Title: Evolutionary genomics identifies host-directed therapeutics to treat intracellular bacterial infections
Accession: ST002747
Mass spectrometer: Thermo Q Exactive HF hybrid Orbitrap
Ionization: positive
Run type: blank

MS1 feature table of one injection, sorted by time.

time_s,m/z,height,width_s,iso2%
569,166.0862,8.3e4,10,-
569,121.1465,6.9e4,2,-
569,299.2416,6.8e4,3,-
569,362.3120,1.1e6,2,-
569,137.1414,7.1e5,3,-
569,544.4739,5.1e5,2,-
569,384.2939,4.9e5,2,-
569,417.2376,4.0e5,3,-
569,566.4559,3.2e5,2,-
569,419.2382,2.3e5,3,-
569,107.0703,2.1e5,64,-
569,543.4676,2.0e5,3,-
569,77.1094,1.7e5,5,-
569,565.4493,1.5e5,2,-
569,182.8559,1.3e5,3,-
569,181.4735,1.2e5,3,-
569,220.1185,1.1e5,5,-
569,421.2332,1.0e5,3,-
569,747.6096,1.0e5,2,-
569,407.2821,9.6e4,3,-
569,361.3056,9.1e4,2,-
569,418.2312,7.6e4,2,-
569,383.2873,7.5e4,3,-
569,119.1309,7.4e4,3,-
569,356.2786,7.0e4,10,-
569,232.1138,6.8e4,4,-
569,203.1386,4.0e5,4,-
569,210.1226,1.5e5,4,-
569,416.2303,1.4e5,3,-
569,225.1322,1.2e5,2,-
569,483.2770,8.8e4,3,-
569,598.3926,8.3e4,2,-
569,142.0863,6.3e4,6,-
570,203.1501,3.4e5,3,-
570,282.0876,2.7e5,4,-
570,284.0878,2.4e5,5,-
570,209.1225,1.8e5,3,-
570,304.0694,1.4e5,5,-
570,324.1036,9.7e4,5,-
570,377.0677,8.3e4,5,-
570,178.0356,7.7e4,3,-
570,185.1398,7.4e4,2,-
570,306.0698,7.3e4,5,-
570,225.1205,7.0e4,3,-
570,226.1270,3.9e5,5,-
570,302.1215,1.9e5,5,-
570,334.0592,6.8e4,3,-
570,75.0553,6.6e4,7,-
570,76.0393,6.4e4,5,-
571,174.1349,1.3e5,4,-
571,212.1645,8.7e4,18,-
571,272.0586,7.8e4,5,-
571,186.1850,7.2e4,15,-
571,105.0445,7.0e4,2,-
571,224.1280,6.6e4,16,-
571,87.0441,6.6e4,13,-
572,92.1296,1.3e5,3,-
572,178.0587,9.7e4,3,-
572,164.9300,7.7e4,2,-
572,110.0713,1.4e5,6,-
572,252.1806,6.5e4,7,-
572,105.0435,6.3e4,7,-
573,83.0604,5.7e5,39,-
573,72.0808,4.4e5,26,-
573,91.1244,4.3e5,2,-
573,196.1188,1.0e5,8,-
573,178.1074,6.3e4,21,-
573,88.0757,1.1e6,5,-
573,297.1036,1.2e5,5,-
573,307.0589,9.7e4,4,-
573,245.0591,8.4e4,4,-
574,91.1247,7.7e5,2,-
574,177.1448,7.5e5,3,-
574,147.1127,6.4e5,3,-
574,199.1269,5.6e5,4,-
574,137.1524,3.9e5,2,-
574,90.1184,3.6e5,2,-
574,130.0862,3.2e5,7,-
574,255.0877,3.2e5,4,-
574,309.3185,3.0e5,2,-
574,156.1604,2.9e5,2,-
574,137.1302,2.7e5,2,-
574,363.2376,2.4e5,3,-
574,365.2381,1.6e5,2,-
574,214.1487,1.6e5,8,-
574,353.2824,1.1e5,2,-
574,182.1226,1.0e5,2,-
574,259.0834,8.6e4,2,-
574,183.1229,7.9e4,2,-
574,331.3002,7.0e4,2,-
574,109.1576,6.5e4,2,-
574,254.0801,6.4e4,2,-
574,279.0701,9.1e4,3,-
574,196.1549,8.9e4,8,-
574,275.1216,8.8e4,4,-
574,254.0906,8.7e4,3,-
574,234.1336,6.6e4,6,-
574,257.0877,2.2e5,3,-
574,214.0334,2.0e5,17,-
574,146.1287,1.0e5,3,-
